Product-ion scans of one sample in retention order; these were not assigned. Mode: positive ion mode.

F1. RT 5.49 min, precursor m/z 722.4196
m/z | intensity
334.2371 | 826
335.2472 | 1493
336.2509 | 4192
409.1594 | 10000
410.1675 | 612

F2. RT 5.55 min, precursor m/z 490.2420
m/z | intensity
115.0506 | 531
131.0510 | 623
137.0616 | 3108
147.0387 | 480
161.0643 | 1504
162.0690 | 1008
163.0733 | 632
177.0576 | 1710
179.0685 | 596
193.0889 | 3835
215.0693 | 4114
247.0822 | 467
277.0753 | 659
289.0922 | 673
307.0990 | 10000
309.1162 | 522
321.1139 | 3357
339.1241 | 6621
357.1298 | 1683
441.1927 | 6821

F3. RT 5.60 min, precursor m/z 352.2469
m/z | intensity
97.0626 | 763
210.1112 | 2245
224.1263 | 2319
264.1636 | 10000
334.1941 | 1415

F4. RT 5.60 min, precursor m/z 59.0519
m/z | intensity
41.0424 | 1565
42.0128 | 1335
43.0211 | 10000
44.0288 | 1071
59.0512 | 1871

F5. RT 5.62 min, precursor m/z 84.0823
m/z | intensity
41.0411 | 3606
42.0365 | 10000
43.0576 | 1255
53.0041 | 400

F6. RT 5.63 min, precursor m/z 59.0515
m/z | intensity
42.0118 | 859
43.0209 | 10000
53.0041 | 826
59.0519 | 795

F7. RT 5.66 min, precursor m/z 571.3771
m/z | intensity
86.0980 | 1792
107.0476 | 999
109.1018 | 336
111.0802 | 339
163.0747 | 822
181.0834 | 3247
330.1617 | 2339
554.3553 | 2273
571.3743 | 10000

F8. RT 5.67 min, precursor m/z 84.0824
m/z | intensity
41.0419 | 1237
42.0382 | 10000
43.0594 | 1316

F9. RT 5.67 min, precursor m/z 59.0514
m/z | intensity
41.0419 | 887
42.0151 | 1425
43.0211 | 10000

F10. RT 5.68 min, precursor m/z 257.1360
m/z | intensity
57.0760 | 349
79.0559 | 1643
91.0513 | 2644
109.1033 | 482
211.0724 | 2686
257.1336 | 10000

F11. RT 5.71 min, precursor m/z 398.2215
m/z | intensity
96.9867 | 451
222.1240 | 682
278.0946 | 4009
316.1904 | 2036
332.1907 | 1252
334.1997 | 10000
334.2169 | 5220
352.2165 | 1289
398.2274 | 6387

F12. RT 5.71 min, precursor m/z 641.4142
m/z | intensity
163.0747 | 1069
189.0871 | 864
277.2083 | 6763
277.2217 | 2426
279.2631 | 699
294.2418 | 10000
295.2304 | 2338
312.2520 | 7549
330.1691 | 3042
332.2163 | 2289

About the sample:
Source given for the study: unidentified soil organisms
MS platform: TripleTOF 5600
Material: soil
Method: positive mode, TripleTOF 5600
Project: Nitrogen deposition soil samples
MassIVE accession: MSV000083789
